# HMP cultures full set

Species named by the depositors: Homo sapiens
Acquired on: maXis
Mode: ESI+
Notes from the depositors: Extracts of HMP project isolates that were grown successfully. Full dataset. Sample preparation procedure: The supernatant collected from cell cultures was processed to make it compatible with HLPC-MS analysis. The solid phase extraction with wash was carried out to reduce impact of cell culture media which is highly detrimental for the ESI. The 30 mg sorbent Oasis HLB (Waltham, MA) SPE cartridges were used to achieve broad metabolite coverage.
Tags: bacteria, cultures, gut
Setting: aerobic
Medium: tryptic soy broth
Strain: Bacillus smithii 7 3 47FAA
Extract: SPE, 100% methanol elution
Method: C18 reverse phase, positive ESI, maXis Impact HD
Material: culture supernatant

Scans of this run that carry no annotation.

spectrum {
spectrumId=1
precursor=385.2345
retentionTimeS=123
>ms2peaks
- mz:86.086 int:8
- mz:110.062 int:3
- mz:126.047 int:3
- mz:169.126 int:19
- mz:183.141 int:12
- mz:189.115 int:11
- mz:197.120 int:41
- mz:211.136 int:15
- mz:286.168 int:100
- mz:287.170 int:13
- mz:310.206 int:10
- mz:315.144 int:3
- mz:363.167 int:4
- mz:385.235 int:66
}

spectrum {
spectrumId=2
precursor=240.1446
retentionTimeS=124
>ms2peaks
- mz:86.087 int:100
- mz:110.061 int:82
- mz:115.079 int:6
- mz:116.062 int:9
- mz:138.056 int:9
- mz:156.068 int:7
- mz:166.051 int:22
- mz:179.128 int:10
- mz:183.128 int:6
- mz:217.141 int:11
- mz:229.143 int:11
- mz:234.116 int:14
- mz:235.112 int:17
- mz:240.141 int:10
}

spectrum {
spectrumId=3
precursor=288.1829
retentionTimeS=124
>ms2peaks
- mz:84.033 int:6
- mz:86.086 int:100
- mz:87.088 int:6
- mz:106.042 int:4
- mz:118.076 int:9
- mz:120.070 int:11
- mz:128.100 int:7
- mz:129.093 int:15
- mz:130.055 int:41
- mz:143.108 int:7
- mz:157.088 int:7
- mz:171.103 int:16
- mz:175.100 int:20
- mz:245.122 int:4
}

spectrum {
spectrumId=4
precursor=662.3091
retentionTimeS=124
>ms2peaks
- mz:110.062 int:11
- mz:130.042 int:16
- mz:133.051 int:14
- mz:141.058 int:12
- mz:147.067 int:13
- mz:221.095 int:21
- mz:244.120 int:23
- mz:249.092 int:21
- mz:278.118 int:24
- mz:306.112 int:52
- mz:391.197 int:10
- mz:419.193 int:40
- mz:660.301 int:71
- mz:662.308 int:100
}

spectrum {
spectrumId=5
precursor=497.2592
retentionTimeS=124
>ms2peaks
- mz:86.085 int:4
- mz:110.067 int:2
- mz:127.078 int:13
- mz:155.072 int:14
- mz:213.075 int:5
- mz:217.105 int:3
- mz:230.105 int:100
- mz:231.109 int:8
- mz:232.113 int:2
- mz:240.160 int:4
- mz:263.134 int:3
- mz:268.156 int:5
- mz:365.206 int:3
- mz:497.261 int:10
}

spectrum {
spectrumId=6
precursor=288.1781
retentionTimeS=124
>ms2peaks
- mz:84.032 int:6
- mz:86.085 int:100
- mz:87.088 int:8
- mz:116.060 int:4
- mz:118.076 int:8
- mz:120.071 int:12
- mz:129.091 int:6
- mz:130.054 int:53
- mz:131.054 int:5
- mz:143.107 int:4
- mz:171.101 int:19
- mz:175.096 int:28
- mz:245.116 int:3
- mz:288.177 int:8
}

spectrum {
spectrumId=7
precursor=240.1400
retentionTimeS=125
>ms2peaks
- mz:83.049 int:9
- mz:84.068 int:6
- mz:86.085 int:90
- mz:95.044 int:5
- mz:110.059 int:100
- mz:116.058 int:8
- mz:156.061 int:5
- mz:166.050 int:35
- mz:190.121 int:6
- mz:217.134 int:10
- mz:223.141 int:23
- mz:229.142 int:6
- mz:234.110 int:11
- mz:235.108 int:5
}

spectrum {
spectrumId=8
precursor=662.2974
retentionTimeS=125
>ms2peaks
- mz:86.085 int:11
- mz:133.050 int:9
- mz:141.055 int:8
- mz:147.064 int:9
- mz:244.077 int:11
- mz:244.119 int:16
- mz:249.084 int:22
- mz:278.110 int:25
- mz:306.105 int:45
- mz:391.132 int:10
- mz:391.191 int:10
- mz:419.183 int:17
- mz:660.294 int:33
- mz:662.300 int:100
}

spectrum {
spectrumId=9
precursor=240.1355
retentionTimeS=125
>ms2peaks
- mz:86.083 int:100
- mz:87.085 int:8
- mz:93.030 int:8
- mz:95.046 int:16
- mz:110.057 int:90
- mz:116.059 int:16
- mz:156.058 int:7
- mz:166.046 int:49
- mz:178.121 int:31
- mz:179.123 int:8
- mz:198.073 int:8
- mz:223.139 int:35
- mz:234.110 int:30
- mz:235.104 int:29
}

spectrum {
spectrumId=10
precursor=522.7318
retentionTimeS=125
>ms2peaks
- mz:84.067 int:25
- mz:86.082 int:98
- mz:129.089 int:27
- mz:131.106 int:14
- mz:148.047 int:24
- mz:185.076 int:17
- mz:235.076 int:22
- mz:242.133 int:34
- mz:332.124 int:100
- mz:333.127 int:20
- mz:356.164 int:26
- mz:405.695 int:13
- mz:472.210 int:24
- mz:522.730 int:19
}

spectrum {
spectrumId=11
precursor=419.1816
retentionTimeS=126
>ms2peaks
- mz:84.031 int:17
- mz:86.082 int:28
- mz:110.057 int:23
- mz:119.035 int:21
- mz:120.066 int:13
- mz:126.040 int:15
- mz:136.063 int:100
- mz:173.077 int:14
- mz:183.135 int:17
- mz:187.094 int:13
- mz:213.107 int:15
- mz:227.097 int:17
- mz:287.165 int:23
- mz:359.143 int:18
}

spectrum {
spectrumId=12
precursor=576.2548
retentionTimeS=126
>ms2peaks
- mz:110.055 int:29
- mz:155.075 int:22
- mz:217.097 int:35
- mz:229.135 int:13
- mz:235.098 int:20
- mz:266.101 int:25
- mz:314.144 int:100
- mz:315.148 int:19
- mz:350.109 int:14
- mz:363.149 int:15
- mz:419.685 int:31
- mz:420.187 int:15
- mz:468.210 int:13
- mz:576.254 int:54
}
